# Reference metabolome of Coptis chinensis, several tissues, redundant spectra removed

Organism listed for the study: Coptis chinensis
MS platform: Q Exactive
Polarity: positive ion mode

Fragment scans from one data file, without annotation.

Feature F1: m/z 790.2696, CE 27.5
[320.0917,999]
[790.2696,108]

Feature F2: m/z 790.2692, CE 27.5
[320.0916,999]
[334.1074,748]
[319.0837,439]
[790.2704,341]
[318.0759,106]
[336.1221,74]
[290.0810,63]
[304.0601,62]

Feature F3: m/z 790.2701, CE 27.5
[320.0917,999]
[790.2697,215]
[334.1075,60]

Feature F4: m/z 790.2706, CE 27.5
[334.1075,999]
[319.0841,519]
[790.2706,418]
[318.0760,96]
[290.0814,75]
[304.0602,70]

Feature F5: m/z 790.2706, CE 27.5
[334.1075,999]
[319.0841,519]
[790.2706,418]
[318.0760,96]
[290.0814,75]
[304.0602,70]

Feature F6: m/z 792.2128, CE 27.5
[320.0917,999]
[792.2125,243]

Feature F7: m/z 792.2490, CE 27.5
[334.1071,999]
[792.2491,519]
[319.0837,513]
[318.0757,94]
[290.0808,72]
[304.0600,69]

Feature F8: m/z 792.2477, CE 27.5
[334.1072,999]
[792.2496,561]
[308.0915,519]
[319.0840,504]
[318.0754,100]
[290.0809,65]
[304.0606,63]

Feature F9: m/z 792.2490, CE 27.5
[334.1071,999]
[792.2491,519]
[319.0837,513]
[318.0757,94]
[290.0808,72]
[304.0600,69]

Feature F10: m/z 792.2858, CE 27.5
[322.1070,999]
[792.2847,167]
[320.0913,114]
[307.0836,113]
[321.0948,96]

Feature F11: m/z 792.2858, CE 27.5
[322.1070,999]
[792.2847,167]
[320.0913,114]
[307.0836,113]
[321.0948,96]

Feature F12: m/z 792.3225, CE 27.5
[320.0916,999]
[792.3240,159]

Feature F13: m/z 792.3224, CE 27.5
[320.0917,999]
[792.3237,149]

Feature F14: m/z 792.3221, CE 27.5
[320.0918,999]
[792.3229,143]

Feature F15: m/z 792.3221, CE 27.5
[320.0918,999]
[792.3229,143]

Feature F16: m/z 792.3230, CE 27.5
[320.0917,999]
[792.3249,84]
[334.1071,40]

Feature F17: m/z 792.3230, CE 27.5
[320.0916,999]
[792.3239,135]

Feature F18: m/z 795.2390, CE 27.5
[337.0977,999]
[235.0663,201]
[247.0662,180]
[271.0657,108]
[795.2391,103]
[697.2012,85]
[249.0814,53]

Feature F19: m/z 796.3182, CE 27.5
[336.1230,999]
[321.0994,289]
[796.3176,270]
[320.0915,103]
[292.0964,83]
[306.0752,43]

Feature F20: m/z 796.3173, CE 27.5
[336.1227,999]
[321.0993,305]
[796.3171,269]
[320.0918,104]
[292.0963,83]

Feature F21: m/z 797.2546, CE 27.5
[334.1072,999]
[319.0838,542]
[797.2532,469]
[318.0759,116]
[290.0807,98]
[304.0605,90]
[320.0911,58]
[321.0952,48]

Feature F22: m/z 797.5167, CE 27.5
[797.5084,999]
[97.0292,137]
[280.2562,121]
[418.8538,113]
[81.0706,102]
[177.8226,100]
[80.0505,81]

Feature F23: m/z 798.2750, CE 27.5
[334.1073,999]
[319.0839,643]
[798.2757,330]
[318.0760,174]
[290.0811,124]
[304.0607,120]
[302.0814,41]

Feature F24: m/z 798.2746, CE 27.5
[334.1071,999]
[319.0837,594]
[798.2749,369]
[318.0755,148]
[290.0808,114]
[304.0602,113]

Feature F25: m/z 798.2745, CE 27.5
[334.1069,999]
[319.0836,554]
[798.2742,330]
[318.0760,128]
[290.0807,106]
[304.0606,106]
[320.0906,77]
[336.1213,63]
[335.1096,41]

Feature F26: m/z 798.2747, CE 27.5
[334.1071,999]
[319.0836,578]
[798.2744,282]
[318.0758,146]
[290.0808,112]
[304.0600,99]
[335.1103,97]
[320.0877,43]

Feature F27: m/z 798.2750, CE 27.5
[334.1073,999]
[319.0839,617]
[798.2759,374]
[318.0760,180]
[336.1221,149]
[290.0816,118]
[304.0604,108]
[320.0909,94]
[335.1112,58]
[302.0816,45]

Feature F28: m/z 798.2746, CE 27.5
[334.1071,999]
[319.0837,594]
[798.2749,369]
[318.0755,148]
[290.0808,114]
[304.0602,113]

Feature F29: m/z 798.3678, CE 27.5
[336.1227,999]
[334.1072,650]
[319.0837,385]
[320.0912,144]
[321.0993,129]
[318.0761,110]
[290.0808,76]
[304.0600,66]
[335.1108,47]

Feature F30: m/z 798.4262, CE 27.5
[334.1074,999]
[319.0837,617]
[317.1747,420]
[320.0912,277]
[383.2218,227]
[318.0760,194]
[336.1216,171]
[215.1066,148]
[261.1119,144]
[290.0824,124]
[304.0601,120]
[243.1016,112]
[335.1092,101]
[233.1178,78]

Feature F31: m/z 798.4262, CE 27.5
[334.1074,999]
[319.0837,617]
[317.1747,420]
[320.0912,277]
[383.2218,227]
[318.0760,194]
[336.1216,171]
[215.1066,148]
[261.1119,144]
[290.0824,124]
[304.0601,120]
[243.1016,112]
[335.1092,101]
[233.1178,78]

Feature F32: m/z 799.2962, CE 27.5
[334.1073,999]
[319.0840,414]
[799.2963,181]
[318.0760,101]
[290.0812,77]
[304.0605,72]
[335.1094,58]
[320.0917,51]

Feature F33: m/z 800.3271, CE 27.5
[800.3334,999]
[58.0660,521]
[334.1070,282]
[336.1229,269]
[303.1013,231]
[275.1068,193]
[319.0830,153]
[167.0699,87]
[540.1636,81]
[320.0915,79]
[288.0785,65]
[260.0835,64]
[309.1129,55]
[271.0738,51]

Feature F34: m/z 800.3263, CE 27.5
[800.3293,999]
[58.0661,532]
[309.1122,399]
[277.0860,189]
[294.0889,173]
[334.1082,143]
[320.0929,68]
[319.0874,51]
[167.0710,48]
[336.1248,48]
[321.1116,23]

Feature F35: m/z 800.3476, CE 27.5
[336.1229,999]
[800.3440,372]
[321.0995,276]
[320.0918,100]
[292.0966,77]

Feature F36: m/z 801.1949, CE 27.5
[438.0499,999]
[420.0385,914]
[801.1942,590]
[435.0625,569]
[468.0971,417]
[450.0858,243]
[453.0732,133]

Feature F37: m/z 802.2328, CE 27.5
[334.1072,999]
[319.0838,597]
[802.2339,407]
[318.0762,143]
[290.0810,126]
[304.0600,108]

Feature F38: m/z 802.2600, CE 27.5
[802.2595,999]
[336.1234,152]
[537.2017,105]
[740.2557,90]
[696.2335,89]
[724.2300,75]
[710.2152,69]
[521.1697,47]
[742.2383,27]
[321.1007,24]
[362.1031,24]
[539.1797,24]
[334.1080,22]
[682.2188,21]

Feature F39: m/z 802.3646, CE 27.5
[176.0706,999]
[802.3649,646]
[336.1230,216]
[178.0862,129]
[149.0600,93]
[321.0991,61]
[334.1068,41]

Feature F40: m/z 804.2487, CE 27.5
[334.1071,999]
[320.0915,948]
[319.0838,533]
[350.1020,158]
[318.0762,152]
[290.0805,105]
[304.0604,102]
[335.0777,62]

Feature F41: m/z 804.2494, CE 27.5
[350.1022,999]
[335.0786,431]
[334.1068,362]
[804.2427,337]
[319.0836,178]
[306.0764,157]
[318.0755,70]
[334.0701,65]
[624.1731,65]
[320.0545,64]
[320.0912,56]

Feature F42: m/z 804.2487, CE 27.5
[334.1071,999]
[320.0915,948]
[319.0838,533]
[350.1020,158]
[318.0762,152]
[290.0805,105]
[304.0604,102]
[335.0777,62]

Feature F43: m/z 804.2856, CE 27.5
[334.1073,999]
[804.2855,548]
[319.0840,398]
[320.0915,82]
[318.0756,81]
[290.0809,55]
[304.0603,44]

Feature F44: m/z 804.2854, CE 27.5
[334.1073,999]
[319.0838,526]
[804.2858,428]
[318.0756,127]
[304.0605,90]
[290.0806,88]
[320.0900,54]
[386.1038,45]

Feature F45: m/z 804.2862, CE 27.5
[334.1074,999]
[319.0842,570]
[804.2863,397]
[318.0764,108]
[304.0611,96]
[290.0809,93]

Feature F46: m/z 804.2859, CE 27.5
[334.1075,999]
[319.0841,537]
[804.2861,451]
[318.0761,125]
[290.0812,88]
[304.0608,82]

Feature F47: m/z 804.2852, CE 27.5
[334.1073,999]
[319.0839,527]
[318.0761,124]
[290.0812,100]
[304.0605,99]
[426.0970,60]

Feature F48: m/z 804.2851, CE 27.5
[334.1074,999]
[319.0840,559]
[804.2862,353]
[290.0818,102]
[318.0758,94]
[304.0602,83]

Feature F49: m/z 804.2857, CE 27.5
[334.1071,999]
[319.0837,511]
[804.2858,379]
[318.0760,119]
[290.0810,98]
[304.0603,76]

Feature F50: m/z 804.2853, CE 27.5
[334.1073,999]
[319.0839,532]
[804.2859,370]
[318.0759,123]
[290.0809,113]
[304.0606,91]

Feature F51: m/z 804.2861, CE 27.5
[334.1068,999]
[319.0834,474]
[99.0444,387]
[804.2836,331]
[318.0758,119]
[304.0601,75]
[290.0811,73]
[161.0597,57]
[261.0970,53]
[107.0858,48]
[193.0859,45]
[81.0342,43]

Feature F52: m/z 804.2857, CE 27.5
[334.1072,999]
[319.0839,506]
[804.2858,368]
[318.0762,110]
[304.0602,84]
[290.0810,79]
[320.0914,76]

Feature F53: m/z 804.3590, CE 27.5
[320.0917,999]
[804.3593,325]

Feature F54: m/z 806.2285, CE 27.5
[334.1071,999]
[319.0836,496]
[806.2295,472]
[318.0759,107]
[336.1231,87]
[290.0807,74]
[304.0599,70]

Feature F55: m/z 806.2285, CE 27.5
[334.1071,999]
[319.0836,496]
[806.2295,472]
[318.0759,107]
[336.1231,87]
[290.0807,74]
[304.0599,70]

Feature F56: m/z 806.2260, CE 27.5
[334.1070,999]
[319.0836,519]
[806.2284,492]
[318.0759,99]
[290.0807,79]
[304.0601,67]

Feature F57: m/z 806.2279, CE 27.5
[334.1071,999]
[319.0837,482]
[806.2286,470]
[318.0760,79]
[290.0810,75]
[304.0599,66]

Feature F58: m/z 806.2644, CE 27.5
[320.0916,999]
[334.1073,554]
[319.0838,301]
[336.1226,195]
[318.0757,79]
[290.0815,57]
[304.0602,50]
[335.1125,44]

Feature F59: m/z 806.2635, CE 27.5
[334.1073,999]
[319.0838,514]
[806.2711,501]
[320.0914,343]
[336.1230,206]
[318.0757,121]
[290.0818,101]
[304.0598,95]
[321.0988,53]
[335.1133,49]
[294.1125,47]

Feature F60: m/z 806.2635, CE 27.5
[334.1073,999]
[319.0838,514]
[806.2711,501]
[320.0914,343]
[336.1230,206]
[318.0757,121]
[290.0818,101]
[304.0598,95]
[321.0988,53]
[335.1133,49]
[294.1125,47]

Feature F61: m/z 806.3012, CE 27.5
[352.1541,999]
[337.1305,304]
[336.1227,179]
[806.3007,148]
[308.1276,115]
[334.1071,96]
[322.1071,88]
[319.0836,45]

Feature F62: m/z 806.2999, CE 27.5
[336.1227,999]
[321.0993,330]
[806.3000,253]
[320.0915,136]
[292.0968,96]
[334.1064,49]

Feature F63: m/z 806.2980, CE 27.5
[336.1230,999]
[321.0995,305]
[806.2991,257]
[320.0912,204]
[177.0546,99]
[292.0966,96]
[334.1080,76]
[319.0836,53]
[335.1120,53]
[145.0285,43]

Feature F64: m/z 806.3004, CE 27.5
[336.1227,999]
[320.0914,278]
[806.3004,241]
[321.0989,90]
[335.1142,81]
[334.1072,56]

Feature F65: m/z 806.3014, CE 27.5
[806.3017,999]
[336.1228,576]
[704.1988,109]
[320.0917,102]
[720.2275,101]
[321.0995,96]
[676.2026,91]
[690.1820,84]
[334.1070,65]
[544.1620,60]
[560.1909,53]
[776.2603,53]
[688.2017,44]
[292.0970,39]

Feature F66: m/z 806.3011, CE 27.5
[336.1228,999]
[806.3006,477]
[320.0910,127]
[321.0994,112]
[334.1072,56]
[292.0963,41]

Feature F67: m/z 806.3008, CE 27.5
[806.3009,999]
[336.1227,642]
[320.0907,118]
[321.0981,75]
[334.1071,69]
[335.1111,66]
[790.2697,65]
[776.2587,63]
[704.1971,61]
[560.1931,56]
[468.1455,52]
[720.2266,47]
[319.0827,46]
[544.1577,46]

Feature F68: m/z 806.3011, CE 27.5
[336.1228,999]
[806.3004,633]
[320.0911,480]
[334.1072,274]
[321.0988,252]
[319.0836,179]
[335.1127,131]
[292.0964,71]
[546.2135,71]
[306.0766,46]

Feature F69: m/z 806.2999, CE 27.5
[336.1227,999]
[321.0993,330]
[806.3000,253]
[320.0915,136]
[292.0968,96]
[334.1064,49]

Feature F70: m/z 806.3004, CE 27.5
[336.1228,999]
[321.0994,290]
[320.0914,106]
[292.0966,82]
[806.2972,76]

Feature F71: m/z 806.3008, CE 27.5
[336.1225,999]
[806.2997,814]
[334.1072,170]
[320.0888,166]
[335.1103,155]
[321.0983,147]
[319.0833,115]
[560.1933,45]
[292.0968,41]
[776.2522,40]
[790.2719,40]

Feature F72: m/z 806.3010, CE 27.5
[336.1228,999]
[806.3009,415]
[321.0995,327]
[320.0918,135]
[292.0966,95]
[334.1072,48]

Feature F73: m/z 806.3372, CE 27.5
[334.1072,999]
[806.3401,378]
[319.0838,338]
[318.0757,52]
[304.0603,43]
[336.1223,42]

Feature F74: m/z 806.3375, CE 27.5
[334.1071,999]
[806.3397,398]
[319.0838,371]
[318.0758,59]

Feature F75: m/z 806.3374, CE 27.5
[334.1072,999]
[806.3383,407]
[319.0836,326]
[318.0759,49]

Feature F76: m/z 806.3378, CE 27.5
[334.1073,999]
[806.3395,387]
[319.0838,327]
[318.0756,42]

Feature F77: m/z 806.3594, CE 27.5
[367.1539,999]
[336.1356,642]
[181.0860,632]
[205.0860,491]
[199.0755,360]
[321.1122,299]
[427.1758,273]
[305.1164,261]
[320.0916,245]
[190.0625,178]
[166.0628,122]
[304.1097,120]
[335.1293,91]
[806.3574,87]

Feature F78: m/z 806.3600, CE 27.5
[367.1541,999]
[320.0916,922]
[336.1350,742]
[181.0859,574]
[205.0858,466]
[321.1121,289]
[199.0757,257]
[305.1171,253]
[427.1747,249]
[806.3583,224]
[190.0633,140]
[338.1350,137]
[337.1260,125]
[334.1076,114]

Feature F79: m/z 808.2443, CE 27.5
[350.1021,999]
[335.0782,199]
[320.0551,164]
[306.0759,108]
[790.2336,77]
[336.1229,54]
[808.2405,53]
[334.1075,45]
[319.0832,40]

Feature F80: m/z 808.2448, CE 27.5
[336.1227,999]
[808.2443,260]
[320.0914,95]
[321.0993,52]

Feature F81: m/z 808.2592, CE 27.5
[808.2572,999]
[334.1071,972]
[319.0838,620]
[452.1484,399]
[336.1227,388]
[436.1184,255]
[177.0546,226]
[337.1258,203]
[437.1258,150]
[318.0761,115]
[145.0286,111]
[321.0988,101]
[290.0813,99]
[304.0598,98]

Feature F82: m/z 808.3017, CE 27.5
[448.1960,999]
[269.1168,835]
[107.0496,702]
[175.0756,283]
[286.1431,263]
[237.0906,179]
[137.0595,130]
[145.0648,70]
[448.1350,53]
[85.0293,50]

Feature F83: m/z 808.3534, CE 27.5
[336.1229,999]
[808.3540,246]
[321.0993,157]
[334.1075,110]
[320.0902,87]
[335.1106,67]
[319.0845,54]

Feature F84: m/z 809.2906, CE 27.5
[334.1072,999]
[319.0838,523]
[809.2905,428]
[318.0758,112]
[290.0809,84]
[304.0604,77]

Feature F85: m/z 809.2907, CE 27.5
[334.1072,999]
[319.0839,519]
[809.2916,412]
[318.0762,112]
[290.0807,85]
[304.0605,76]

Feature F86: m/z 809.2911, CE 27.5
[334.1071,999]
[319.0839,447]
[809.2911,398]
[318.0760,116]
[290.0807,95]
[304.0601,83]

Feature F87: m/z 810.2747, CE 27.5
[334.1072,999]
[319.0838,559]
[810.2740,471]
[318.0757,130]
[304.0603,98]
[290.0809,92]
[320.0907,41]

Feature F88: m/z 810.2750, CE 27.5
[334.1071,999]
[319.0838,559]
[810.2735,468]
[318.0759,124]
[290.0810,105]
[304.0600,88]
[320.0913,53]

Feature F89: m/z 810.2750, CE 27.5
[334.1071,999]
[319.0838,559]
[810.2735,468]
[318.0759,124]
[290.0810,105]
[304.0600,88]
[320.0913,53]

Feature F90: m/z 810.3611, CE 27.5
[334.1073,999]
[810.3605,934]
[376.1177,703]
[394.1286,372]
[319.0842,313]
[456.0841,279]
[361.0948,276]
[474.0955,248]
[360.0853,189]
[332.0913,122]
[346.0721,79]
[440.0552,65]
[318.0784,54]

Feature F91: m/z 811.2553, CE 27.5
[336.1229,999]
[811.2542,323]
[321.0995,303]
[292.0964,120]
[553.1822,115]
[320.0918,111]
[455.1447,82]
